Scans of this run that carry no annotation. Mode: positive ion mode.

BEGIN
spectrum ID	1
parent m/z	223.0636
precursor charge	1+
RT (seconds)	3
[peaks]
1) [153.0018,916]
2) [165.1847,835]
3) [166.8233,780]
4) [209.0129,999]
END

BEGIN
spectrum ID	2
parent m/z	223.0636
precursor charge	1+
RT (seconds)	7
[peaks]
1) [61.9429,434]
2) [87.8625,459]
3) [90.9484,497]
4) [130.0423,677]
5) [149.0242,545]
6) [150.9913,468]
7) [209.0135,999]
END

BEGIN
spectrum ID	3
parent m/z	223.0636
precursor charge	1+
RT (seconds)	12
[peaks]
1) [77.0833,440]
2) [130.0279,478]
3) [153.8140,473]
4) [202.8318,602]
5) [209.0129,999]
END

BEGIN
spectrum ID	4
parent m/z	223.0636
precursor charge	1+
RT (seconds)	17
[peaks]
1) [65.6821,127]
2) [66.7205,138]
3) [78.6716,153]
4) [80.0012,129]
5) [97.2674,126]
6) [105.3799,147]
7) [137.5994,154]
8) [139.2934,150]
9) [140.1148,137]
10) [152.6701,147]
11) [160.4048,149]
12) [173.5210,999]
13) [209.0129,328]
END

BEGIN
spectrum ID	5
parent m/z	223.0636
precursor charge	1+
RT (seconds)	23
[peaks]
1) [55.6812,167]
2) [56.0435,197]
3) [60.6926,170]
4) [61.3703,236]
5) [69.4545,185]
6) [71.3517,168]
7) [110.8214,178]
8) [112.4356,198]
9) [149.2459,196]
10) [173.5191,999]
11) [173.5284,367]
12) [201.1332,200]
13) [209.0132,929]
END

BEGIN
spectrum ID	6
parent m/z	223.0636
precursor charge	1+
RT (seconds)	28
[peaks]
1) [82.8702,255]
2) [89.9123,267]
3) [121.0028,298]
4) [131.0857,252]
5) [154.8872,265]
6) [186.8973,277]
7) [209.0126,999]
END

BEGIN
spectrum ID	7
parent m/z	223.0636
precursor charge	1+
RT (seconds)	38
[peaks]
1) [67.9667,529]
2) [83.0632,603]
3) [192.9648,751]
4) [193.0075,517]
5) [209.0124,999]
END

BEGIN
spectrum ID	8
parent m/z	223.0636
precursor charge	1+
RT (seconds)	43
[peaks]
1) [58.9404,679]
2) [62.9013,761]
3) [97.9091,799]
4) [163.0545,646]
5) [184.2195,794]
6) [209.0130,999]
7) [215.9675,801]
END

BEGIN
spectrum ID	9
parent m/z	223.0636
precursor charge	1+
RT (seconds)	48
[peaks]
1) [76.0224,190]
2) [133.9544,250]
3) [134.0954,243]
4) [209.0133,999]
END

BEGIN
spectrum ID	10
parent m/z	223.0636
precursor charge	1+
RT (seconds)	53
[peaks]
1) [51.3919,162]
2) [54.0087,152]
3) [71.2313,185]
4) [80.1224,173]
5) [97.5006,157]
6) [137.5726,162]
7) [173.5198,999]
8) [173.5282,339]
9) [185.9076,204]
10) [209.0128,336]
END

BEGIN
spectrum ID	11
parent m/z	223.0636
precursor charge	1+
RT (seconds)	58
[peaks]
1) [64.9335,254]
2) [65.9623,269]
3) [94.0596,267]
4) [107.9909,237]
5) [149.0244,292]
6) [209.0135,999]
7) [215.1264,270]
END

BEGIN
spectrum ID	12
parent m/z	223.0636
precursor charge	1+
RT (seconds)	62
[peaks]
1) [89.0029,796]
2) [91.0582,687]
3) [126.0112,689]
4) [209.0125,999]
5) [211.1243,634]
END

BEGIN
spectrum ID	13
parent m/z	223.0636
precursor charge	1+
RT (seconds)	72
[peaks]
1) [75.0596,233]
2) [79.0552,242]
3) [93.8774,241]
4) [109.1162,253]
5) [126.0476,270]
6) [209.0134,999]
END

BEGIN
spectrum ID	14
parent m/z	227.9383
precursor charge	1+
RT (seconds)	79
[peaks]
1) [61.9276,104]
2) [74.9133,93]
3) [81.0702,124]
4) [95.0863,237]
5) [123.0096,98]
6) [130.9827,164]
7) [169.9328,999]
END

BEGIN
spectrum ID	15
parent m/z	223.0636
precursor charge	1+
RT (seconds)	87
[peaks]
1) [61.8928,259]
2) [64.0839,225]
3) [74.8806,237]
4) [79.0459,210]
5) [82.9700,208]
6) [83.0805,224]
7) [91.0579,238]
8) [123.8882,247]
9) [143.8444,266]
10) [193.8153,252]
11) [209.0133,999]
END

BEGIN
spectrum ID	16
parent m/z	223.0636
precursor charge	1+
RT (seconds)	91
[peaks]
1) [50.5658,170]
2) [66.2870,179]
3) [90.6909,207]
4) [107.0595,170]
5) [146.5486,213]
6) [161.7089,168]
7) [173.3598,160]
8) [173.5245,999]
9) [209.0125,637]
END

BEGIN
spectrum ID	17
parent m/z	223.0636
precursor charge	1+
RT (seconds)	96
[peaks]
1) [59.9610,504]
2) [61.9811,473]
3) [103.0104,482]
4) [108.8889,456]
5) [111.9229,444]
6) [131.9880,566]
7) [209.0125,999]
END

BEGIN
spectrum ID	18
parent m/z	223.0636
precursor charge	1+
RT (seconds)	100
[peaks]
1) [50.6702,189]
2) [52.1524,204]
3) [73.0155,182]
4) [90.1710,224]
5) [92.6480,275]
6) [135.4656,229]
7) [140.4109,213]
8) [149.0242,206]
9) [157.7264,242]
10) [173.5196,999]
11) [207.5157,238]
12) [209.0125,483]
END

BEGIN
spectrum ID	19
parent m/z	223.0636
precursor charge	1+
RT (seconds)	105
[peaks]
1) [50.9503,493]
2) [59.9587,511]
3) [76.8874,593]
4) [91.1290,579]
5) [209.0127,999]
END

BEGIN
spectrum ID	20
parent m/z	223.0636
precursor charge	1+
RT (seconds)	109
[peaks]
1) [57.1491,157]
2) [73.4487,134]
3) [84.6452,130]
4) [85.1078,142]
5) [95.4508,146]
6) [136.4974,136]
7) [144.6370,135]
8) [145.7551,131]
9) [149.0244,136]
10) [164.5854,125]
11) [173.5228,999]
12) [209.0124,322]
13) [210.3576,138]
14) [213.2922,140]
END

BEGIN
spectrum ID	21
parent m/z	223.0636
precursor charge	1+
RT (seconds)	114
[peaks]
1) [64.9741,293]
2) [181.0135,266]
3) [208.2582,303]
4) [209.0125,999]
END

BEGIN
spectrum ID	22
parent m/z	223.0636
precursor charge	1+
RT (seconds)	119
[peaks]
1) [54.9047,400]
2) [69.9382,399]
3) [88.9512,360]
4) [209.0130,999]
END

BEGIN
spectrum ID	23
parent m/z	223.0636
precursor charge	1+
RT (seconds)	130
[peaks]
1) [61.0356,250]
2) [68.9838,284]
3) [71.0487,255]
4) [116.0544,295]
5) [146.9206,310]
6) [167.9427,262]
7) [202.0700,312]
8) [209.0126,999]
9) [216.0169,264]
END

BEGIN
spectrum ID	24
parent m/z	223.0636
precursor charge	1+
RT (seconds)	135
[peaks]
1) [83.8828,174]
2) [88.9332,222]
3) [89.0644,207]
4) [103.0017,248]
5) [183.9546,233]
6) [201.2408,200]
7) [209.0130,999]
END

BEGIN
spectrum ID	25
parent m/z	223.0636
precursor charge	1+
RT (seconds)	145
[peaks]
1) [50.9485,657]
2) [91.0578,699]
3) [138.8470,633]
4) [166.9106,700]
5) [209.0129,999]
END

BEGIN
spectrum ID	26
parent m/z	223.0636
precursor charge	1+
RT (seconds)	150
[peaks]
1) [174.8160,224]
2) [182.0005,239]
3) [191.0907,259]
4) [209.0133,999]
END

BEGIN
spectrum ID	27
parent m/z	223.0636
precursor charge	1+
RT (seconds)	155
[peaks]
1) [58.0826,237]
2) [85.0132,242]
3) [143.0517,212]
4) [162.0327,205]
5) [209.0132,999]
END

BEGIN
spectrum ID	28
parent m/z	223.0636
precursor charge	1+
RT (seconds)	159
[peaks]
1) [55.8037,255]
2) [59.7132,271]
3) [93.1934,234]
4) [98.8608,230]
5) [108.7243,275]
6) [173.5207,999]
7) [184.6462,293]
8) [209.0134,977]
END

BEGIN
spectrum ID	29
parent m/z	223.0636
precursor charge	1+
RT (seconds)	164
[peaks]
1) [78.0002,192]
2) [101.9078,217]
3) [103.0506,190]
4) [108.9295,221]
5) [115.8399,210]
6) [207.0337,217]
7) [209.0131,999]
END

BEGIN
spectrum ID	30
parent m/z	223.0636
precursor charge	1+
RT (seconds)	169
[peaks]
1) [54.0418,480]
2) [91.8666,465]
3) [156.9226,414]
4) [209.0125,999]
END

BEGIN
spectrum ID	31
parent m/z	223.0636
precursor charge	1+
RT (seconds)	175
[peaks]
1) [115.9810,399]
2) [140.0080,381]
3) [149.0241,418]
4) [200.8398,406]
5) [209.0118,999]
END

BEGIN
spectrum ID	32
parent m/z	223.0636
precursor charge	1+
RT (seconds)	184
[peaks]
1) [56.8694,151]
2) [57.7354,140]
3) [74.5057,127]
4) [77.8009,130]
5) [97.3238,197]
6) [103.4696,131]
7) [139.4998,135]
8) [167.5674,145]
9) [173.5245,999]
10) [182.9044,141]
11) [209.0135,600]
12) [209.5769,144]
13) [216.9167,161]
END

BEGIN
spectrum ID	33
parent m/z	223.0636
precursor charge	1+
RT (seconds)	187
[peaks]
1) [50.0459,246]
2) [51.9452,266]
3) [71.0139,236]
4) [115.8650,276]
5) [193.1066,247]
6) [207.0337,285]
7) [209.0130,999]
END

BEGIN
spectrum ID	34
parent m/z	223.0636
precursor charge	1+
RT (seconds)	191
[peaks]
1) [85.0009,448]
2) [113.9005,472]
3) [130.1306,378]
4) [209.0130,999]
END

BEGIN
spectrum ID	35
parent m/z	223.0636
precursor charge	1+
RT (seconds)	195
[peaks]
1) [109.1023,294]
2) [122.8450,286]
3) [133.0553,276]
4) [209.0127,999]
END

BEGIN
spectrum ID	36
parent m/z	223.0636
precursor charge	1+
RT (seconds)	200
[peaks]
1) [63.8918,497]
2) [121.8670,538]
3) [141.1055,569]
4) [209.0135,999]
END

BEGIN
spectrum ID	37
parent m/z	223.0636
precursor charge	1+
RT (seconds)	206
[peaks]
1) [61.0204,210]
2) [65.0904,262]
3) [65.9692,226]
4) [90.0128,248]
5) [121.0467,242]
6) [193.2103,292]
7) [209.0134,999]
8) [217.7710,272]
END

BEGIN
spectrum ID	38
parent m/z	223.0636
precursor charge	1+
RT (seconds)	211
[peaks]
1) [69.6398,260]
2) [71.1426,248]
3) [72.8670,253]
4) [79.1850,277]
5) [85.0137,337]
6) [146.4688,290]
7) [165.3241,241]
8) [173.5249,999]
9) [177.5023,257]
10) [209.0127,885]
11) [221.5525,292]
END

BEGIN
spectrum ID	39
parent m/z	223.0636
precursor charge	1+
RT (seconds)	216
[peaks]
1) [53.4619,144]
2) [54.8052,136]
3) [66.5711,152]
4) [82.4146,160]
5) [85.7397,150]
6) [87.8241,134]
7) [89.8271,144]
8) [173.5235,999]
9) [182.1088,161]
10) [209.0125,537]
END

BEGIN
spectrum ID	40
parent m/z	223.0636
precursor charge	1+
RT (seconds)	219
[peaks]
1) [59.0601,489]
2) [78.1013,608]
3) [90.0437,448]
4) [119.9356,425]
5) [131.9876,522]
6) [209.0130,999]
7) [217.8606,425]
END

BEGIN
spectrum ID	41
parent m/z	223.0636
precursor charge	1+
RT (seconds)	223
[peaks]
1) [91.9563,371]
2) [112.9009,270]
3) [131.9874,999]
4) [209.0126,267]
END

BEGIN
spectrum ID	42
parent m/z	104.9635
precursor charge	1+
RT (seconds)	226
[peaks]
1) [58.9543,55]
2) [76.0779,65]
3) [86.9931,104]
4) [90.9483,84]
5) [91.0581,999]
6) [95.0499,284]
END

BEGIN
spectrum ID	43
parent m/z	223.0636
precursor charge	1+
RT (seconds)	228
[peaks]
1) [64.0051,272]
2) [80.9532,268]
3) [87.9519,229]
4) [91.9561,303]
5) [131.9873,330]
6) [209.0133,999]
END

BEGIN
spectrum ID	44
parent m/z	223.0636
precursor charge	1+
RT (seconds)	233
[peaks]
1) [91.9561,152]
2) [93.4538,140]
3) [95.3700,128]
4) [131.9877,228]
5) [140.8747,139]
6) [173.5249,999]
7) [219.7003,147]
END

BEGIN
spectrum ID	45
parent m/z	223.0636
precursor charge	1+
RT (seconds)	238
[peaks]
1) [58.0655,477]
2) [131.9876,999]
3) [149.0237,644]
4) [209.0123,672]
END

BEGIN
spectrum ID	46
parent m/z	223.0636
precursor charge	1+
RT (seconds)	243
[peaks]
1) [56.0321,450]
2) [57.0761,444]
3) [131.9875,999]
4) [150.1152,535]
5) [209.0120,979]
END

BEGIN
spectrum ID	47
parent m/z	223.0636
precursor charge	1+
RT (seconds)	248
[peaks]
1) [74.0476,446]
2) [77.9698,537]
3) [120.9479,488]
4) [121.1419,502]
5) [130.8498,519]
6) [131.9874,999]
7) [149.0238,526]
8) [181.0871,487]
9) [210.7965,565]
END

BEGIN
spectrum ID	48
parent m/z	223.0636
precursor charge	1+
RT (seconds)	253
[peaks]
1) [91.0581,521]
2) [109.8621,442]
3) [131.9874,899]
4) [209.0128,999]
END

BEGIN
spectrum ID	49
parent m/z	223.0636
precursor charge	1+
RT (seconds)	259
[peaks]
1) [51.9438,640]
2) [117.9619,689]
3) [119.9514,999]
4) [126.9006,632]
5) [126.9128,660]
6) [131.9877,718]
7) [136.8997,738]
8) [183.9957,685]
9) [185.1474,690]
10) [185.7813,754]
END

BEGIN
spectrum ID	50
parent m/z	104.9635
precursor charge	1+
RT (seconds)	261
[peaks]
1) [51.9607,60]
2) [63.9690,64]
3) [90.9483,111]
4) [91.0581,999]
5) [95.0166,99]
6) [95.0499,285]
7) [100.9654,70]
END

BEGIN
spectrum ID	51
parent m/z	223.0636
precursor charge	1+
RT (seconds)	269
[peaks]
1) [111.8504,302]
2) [122.1487,377]
3) [131.9877,999]
4) [162.1345,375]
5) [209.0127,512]
END

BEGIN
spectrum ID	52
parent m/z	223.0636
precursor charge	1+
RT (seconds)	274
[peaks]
1) [91.9561,999]
2) [109.8855,845]
3) [131.9876,781]
4) [212.8623,895]
END

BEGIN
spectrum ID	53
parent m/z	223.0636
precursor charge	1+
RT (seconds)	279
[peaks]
1) [58.9892,650]
2) [73.0530,574]
3) [84.0625,554]
4) [91.9560,793]
5) [115.1501,636]
6) [125.0099,599]
7) [131.9874,999]
8) [149.0242,598]
9) [187.0635,603]
10) [204.0434,672]
END

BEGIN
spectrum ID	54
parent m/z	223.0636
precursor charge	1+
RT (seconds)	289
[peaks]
1) [52.2580,105]
2) [118.5229,104]
3) [122.8311,113]
4) [131.9877,107]
5) [140.4797,99]
6) [171.7395,107]
7) [173.5186,999]
8) [173.5280,562]
9) [185.3112,104]
END

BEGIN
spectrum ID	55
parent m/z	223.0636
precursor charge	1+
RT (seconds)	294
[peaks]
1) [72.9241,419]
2) [72.9979,514]
3) [76.9400,438]
4) [80.1138,461]
5) [108.0919,391]
6) [131.9877,999]
END

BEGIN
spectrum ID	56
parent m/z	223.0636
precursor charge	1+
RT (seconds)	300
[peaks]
1) [60.9728,270]
2) [131.9875,999]
3) [159.0724,334]
4) [209.0125,437]
END

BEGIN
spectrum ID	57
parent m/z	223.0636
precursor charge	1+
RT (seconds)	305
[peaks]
1) [98.8682,260]
2) [107.9420,262]
3) [126.9207,255]
4) [131.9875,999]
5) [132.0983,257]
6) [161.9082,303]
7) [171.1071,265]
END

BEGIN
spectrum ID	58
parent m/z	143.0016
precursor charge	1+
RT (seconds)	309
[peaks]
1) [68.0147,49]
2) [84.9604,999]
3) [86.9933,75]
4) [100.0254,69]
5) [102.8478,51]
6) [102.9709,111]
7) [105.0041,106]
END

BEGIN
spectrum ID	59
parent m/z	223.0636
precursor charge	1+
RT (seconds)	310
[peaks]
1) [75.8968,559]
2) [90.9484,521]
3) [131.9874,999]
4) [199.9676,601]
5) [209.9351,456]
END

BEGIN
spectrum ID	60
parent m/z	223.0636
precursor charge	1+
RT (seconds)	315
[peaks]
1) [64.0195,737]
2) [68.9370,824]
3) [78.8953,830]
4) [84.0888,751]
5) [105.1150,672]
6) [131.9878,999]
7) [178.8660,806]
END

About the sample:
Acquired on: Thermo Fusion
Run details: run type: blank
Title: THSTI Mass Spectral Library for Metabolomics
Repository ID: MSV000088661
